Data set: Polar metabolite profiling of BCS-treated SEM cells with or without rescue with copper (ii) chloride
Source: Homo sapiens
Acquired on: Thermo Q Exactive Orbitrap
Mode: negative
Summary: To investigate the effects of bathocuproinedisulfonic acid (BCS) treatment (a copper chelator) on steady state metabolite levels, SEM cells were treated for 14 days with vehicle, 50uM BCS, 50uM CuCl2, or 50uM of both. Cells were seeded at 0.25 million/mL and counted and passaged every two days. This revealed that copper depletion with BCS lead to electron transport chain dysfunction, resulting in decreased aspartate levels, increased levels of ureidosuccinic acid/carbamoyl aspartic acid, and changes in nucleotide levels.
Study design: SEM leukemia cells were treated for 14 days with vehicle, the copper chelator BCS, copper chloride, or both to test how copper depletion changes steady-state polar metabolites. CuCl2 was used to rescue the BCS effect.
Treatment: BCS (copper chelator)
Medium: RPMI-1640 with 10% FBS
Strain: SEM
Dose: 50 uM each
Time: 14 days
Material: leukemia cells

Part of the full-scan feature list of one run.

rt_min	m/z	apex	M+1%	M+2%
0.19	81.046	5.6e5	-	-
0.19	135.945	2.7e5	-	-
0.24	93.019	1.2e5	-	-
0.31	81.046	5.2e5	-	-
0.38	101.061	4.7e5	5	-
0.47	81.046	5.6e5	-	-
0.68	93.019	1.3e5	-	-
0.93	81.046	5.8e5	-	-
0.93	89.024	5.7e5	-	-
0.96	101.061	4.9e5	-	-
0.98	93.019	1.1e5	-	-
1.08	89.024	5.9e5	-	-
1.31	93.019	1.1e5	-	-
1.38	101.061	4.3e5	-	-
1.38	394.976	1.3e5	-	-
1.41	81.046	5.5e5	-	-
1.46	166.054	1.8e6	-	-
1.56	81.046	6.8e5	-	-
1.69	865.510	1.3e6	50	-
1.69	535.306	1.5e5	-	-
1.69	797.539	1.4e5	-	-
1.71	675.284	1.1e5	53	-
1.71	775.557	7.0e5	-	-
1.71	465.305	4.4e5	31	-
1.71	819.523	3.0e5	69	-
1.71	773.539	2.8e5	-	-
1.71	647.250	1.9e5	42	-
1.71	619.219	1.8e5	32	-
1.71	745.506	1.8e5	-	-
1.71	769.509	1.2e5	-	-
1.71	594.380	1.2e5	-	-
1.73	484.306	1.9e6	25	-
1.73	534.302	4.8e5	-	-
1.73	464.248	3.1e5	24	-
1.73	456.275	2.7e5	23	-
1.73	496.220	1.0e5	-	-
1.74	747.521	1.1e6	-	-
1.74	812.550	6.3e5	60	-
1.74	98.509	4.1e5	-	-
1.74	473.283	4.0e5	33	-
1.74	436.217	2.8e5	-	-
1.74	463.264	2.3e5	59	-
1.74	409.263	2.0e5	-	-
1.74	777.566	1.7e5	-	-
1.74	907.537	1.5e5	-	-
1.74	321.211	1.4e5	-	-
1.74	421.227	1.0e5	-	-
1.74	300.117	1.0e5	-	-
1.76	434.309	6.9e5	-	-
1.76	417.769	1.6e5	67	-
1.76	786.535	1.7e6	37	-
1.76	265.148	1.5e6	-	-
1.76	298.943	1.4e6	-	-
1.76	810.534	1.1e6	51	-
1.76	626.274	9.6e5	-	-
1.76	861.557	8.5e5	50	-
1.76	863.573	8.3e5	38	-
1.76	393.769	8.3e5	-	-
1.76	98.398	8.1e5	-	-
1.76	282.280	8.0e5	-	-
1.76	774.539	5.7e5	-	-
1.76	911.571	4.7e5	-	-
1.76	87.619	3.6e5	-	-
1.76	187.098	3.0e5	-	-
1.76	858.529	2.8e5	-	-
1.76	312.973	2.0e5	-	-
1.76	341.005	1.6e5	-	-
1.76	329.249	1.4e5	-	-
1.78	328.286	7.7e5	-	-
1.78	268.983	4.7e5	-	-
1.79	281.249	1.6e6	14	-
1.79	748.534	1.5e6	54	-
1.79	722.517	1.4e6	-	-
1.79	760.519	1.2e6	-	-
1.79	269.248	9.7e5	-	-
1.79	746.516	6.6e5	-	-
1.79	776.563	5.1e5	-	-
1.79	721.161	4.1e5	-	-
1.79	228.205	2.4e5	-	-
1.81	394.271	5.1e5	-	-
1.81	750.550	1.3e6	66	-
1.81	742.542	1.0e6	71	-
1.81	289.024	8.1e5	-	-
1.81	892.577	6.2e5	-	-
1.81	288.016	4.7e5	-	-
1.81	214.000	3.9e5	-	-
1.81	697.295	3.5e5	-	-
1.81	279.233	3.3e5	-	-
1.83	350.016	1.6e6	-	-
1.83	241.217	7.7e5	-	-
1.84	227.202	1.5e6	-	-
1.84	870.592	1.4e6	57	-
1.84	422.769	1.3e6	-	-
1.84	447.135	1.2e6	-	-
1.84	168.966	1.0e6	-	-
1.84	122.991	1.0e6	-	-
1.84	305.019	1.0e6	-	-
1.84	334.001	1.0e6	-	-
1.84	289.980	9.1e5	-	-
1.84	366.983	8.8e5	-	-
1.84	152.985	8.7e5	-	-
1.84	383.000	8.6e5	-	-
1.84	420.034	8.5e5	-	-
1.84	135.986	8.5e5	-	-
1.84	210.041	6.9e5	-	-
1.84	248.080	6.7e5	-	-
1.84	108.003	6.5e5	-	-
1.84	878.979	5.7e5	-	-
1.84	94.226	4.9e5	-	-
1.84	843.566	4.7e5	-	-
1.84	894.592	4.6e5	-	-
1.84	150.015	4.3e5	-	-
1.86	257.990	7.2e5	-	-
1.86	363.978	6.9e5	-	-
1.86	378.797	6.2e5	-	-
1.86	536.504	4.2e5	-	-
1.86	255.219	2.9e5	-	-
1.86	229.986	2.7e5	-	-
1.86	259.985	1.7e6	-	-
1.86	94.114	1.5e6	-	-
1.86	868.578	1.4e6	50	-
1.86	123.999	1.3e6	-	-
1.86	426.989	1.2e6	-	-
1.86	105.751	1.1e6	-	-
1.86	151.981	1.0e6	-	-
1.86	94.753	1.0e6	-	-
1.86	239.129	7.0e5	-	-
1.86	815.032	6.6e5	-	-
1.86	418.804	6.3e5	-	-
1.86	182.028	6.2e5	-	-
1.86	768.556	4.9e5	-	-
1.86	110.991	4.9e5	-	-
1.86	316.011	4.8e5	-	-
1.86	382.616	4.7e5	-	-
1.86	485.992	4.4e5	-	-
1.86	867.565	4.4e5	-	-
1.86	506.978	4.4e5	-	-
1.86	278.983	3.8e5	-	-
1.86	213.186	3.7e5	-	-
1.88	228.022	1.1e6	-	-
1.88	339.255	8.7e5	-	-
1.88	337.013	7.1e5	-	-
1.88	277.990	6.5e5	-	-
1.88	212.002	1.5e6	-	-
1.88	299.202	1.2e6	-	-
1.88	179.017	8.9e5	-	-
1.88	318.998	8.7e5	-	-
1.88	290.991	7.4e5	-	-
1.88	227.997	7.2e5	-	-
1.88	297.244	6.5e5	-	-
1.88	844.578	5.9e5	-	-
1.88	226.109	5.3e5	-	-
1.88	154.997	5.3e5	-	-
1.88	229.017	5.3e5	-	-
1.88	171.988	4.5e5	-	-
1.88	271.228	2.9e5	-	-
1.90	383.008	6.9e5	-	-
1.91	393.022	1.8e6	-	-
1.91	792.545	1.6e6	46	-
1.91	818.560	1.3e6	48	-
1.91	842.563	1.0e6	-	-
1.91	239.060	8.2e5	-	-
1.91	338.107	5.1e5	-	-
1.91	269.212	4.4e5	-	-
1.91	181.992	4.1e5	-	-
1.91	273.478	3.6e5	-	-
1.91	716.527	3.6e5	-	-
1.91	92.022	2.9e5	-	-
1.91	279.160	2.3e5	-	-
1.93	335.223	4.7e5	-	-
1.93	456.973	1.6e6	-	-
1.93	349.978	1.3e6	-	-
1.93	269.139	1.0e6	-	-
1.93	251.483	8.3e5	-	-
1.93	220.179	7.1e5	-	-
1.93	205.160	6.6e5	-	-
1.93	745.561	5.6e5	-	-
1.93	170.995	5.3e5	-	-
1.93	806.560	5.3e5	-	-
1.93	354.102	4.6e5	-	-
1.93	235.170	3.2e5	-	-
1.93	314.185	2.8e5	-	-
1.93	307.155	2.5e5	-	-
1.93	227.129	2.0e5	-	-
1.95	550.962	1.5e6	-	-
1.95	639.902	6.6e5	-	-
1.95	505.971	1.9e5	-	-
1.96	848.609	1.3e6	-	-
1.96	528.273	1.2e6	39	-
1.96	350.985	1.1e6	-	-
1.96	185.155	1.0e6	-	-
1.96	458.970	8.3e5	20	-
1.96	313.181	7.6e5	-	-
1.96	551.959	6.5e5	-	-
1.96	233.155	5.6e5	-	-
1.96	332.974	4.8e5	-	-
1.96	301.217	4.8e5	-	-
1.96	249.150	4.3e5	-	-
1.96	252.481	3.6e5	-	-
1.96	251.165	3.1e5	-	-
